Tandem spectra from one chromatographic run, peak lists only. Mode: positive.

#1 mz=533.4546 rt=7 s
peaks <- data.frame(productMz = c(60.001, 88.113, 91.936, 195.244, 356.348, 383.702, 533.454),
  relInt = c(41, 622, 51, 48, 53, 54, 1000))

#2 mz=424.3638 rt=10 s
peaks <- data.frame(productMz = c(88.113, 90.977, 220.933, 288.924),
  relInt = c(1000, 107, 51, 55))

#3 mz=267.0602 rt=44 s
peaks <- data.frame(productMz = c(74.097, 80.949, 82.946, 96.922, 116.144, 210.050, 267.060),
  relInt = c(48, 155, 75, 50, 1000, 59, 168))

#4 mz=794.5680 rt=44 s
peaks <- data.frame(productMz = c(80.948, 96.922, 98.919, 112.896, 114.893, 272.795, 288.768, 420.660, 524.593, 526.598, 578.563, 580.561, 582.557, 636.521),
  relInt = c(44, 493, 218, 1000, 394, 48, 54, 107, 57, 46, 51, 171, 128, 117))

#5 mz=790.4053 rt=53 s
peaks <- data.frame(productMz = c(71.050, 83.050, 175.016, 231.078, 275.068, 331.131, 332.134, 387.193, 388.197),
  relInt = c(45, 102, 330, 65, 102, 891, 91, 1000, 126))

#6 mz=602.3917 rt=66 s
peaks <- data.frame(productMz = c(86.097, 125.000, 184.073, 544.340, 545.344),
  relInt = c(141, 76, 1000, 217, 46))

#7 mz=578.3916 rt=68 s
peaks <- data.frame(productMz = c(86.097, 125.000, 184.073, 520.340, 521.344),
  relInt = c(121, 60, 1000, 228, 44))

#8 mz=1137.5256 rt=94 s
peaks <- data.frame(productMz = c(86.096, 104.106, 498.149, 557.164, 558.167, 616.177, 617.180, 1137.525),
  relInt = c(92, 142, 89, 629, 123, 1000, 242, 518))

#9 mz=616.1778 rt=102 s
peaks <- data.frame(productMz = c(89.060, 90.064, 133.086, 134.090, 177.113, 299.140, 415.256, 416.258, 498.150, 499.154, 557.164, 558.167, 616.177),
  relInt = c(261, 35, 114, 21, 26, 28, 58, 80, 285, 66, 442, 108, 1000))

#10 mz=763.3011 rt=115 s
peaks <- data.frame(productMz = c(89.061, 498.150, 557.164, 558.167, 571.179, 616.176, 630.193, 631.195),
  relInt = c(46, 112, 166, 42, 144, 159, 1000, 323))

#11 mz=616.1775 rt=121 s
peaks <- data.frame(productMz = c(497.141, 498.151, 499.154, 557.164, 558.167, 616.177),
  relInt = c(28, 288, 54, 441, 90, 1000))

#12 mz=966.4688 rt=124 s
peaks <- data.frame(productMz = c(104.107, 498.149, 557.164, 558.166, 571.180, 630.193, 631.196),
  relInt = c(42, 90, 175, 41, 166, 1000, 253))

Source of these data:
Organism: Homo sapiens
Study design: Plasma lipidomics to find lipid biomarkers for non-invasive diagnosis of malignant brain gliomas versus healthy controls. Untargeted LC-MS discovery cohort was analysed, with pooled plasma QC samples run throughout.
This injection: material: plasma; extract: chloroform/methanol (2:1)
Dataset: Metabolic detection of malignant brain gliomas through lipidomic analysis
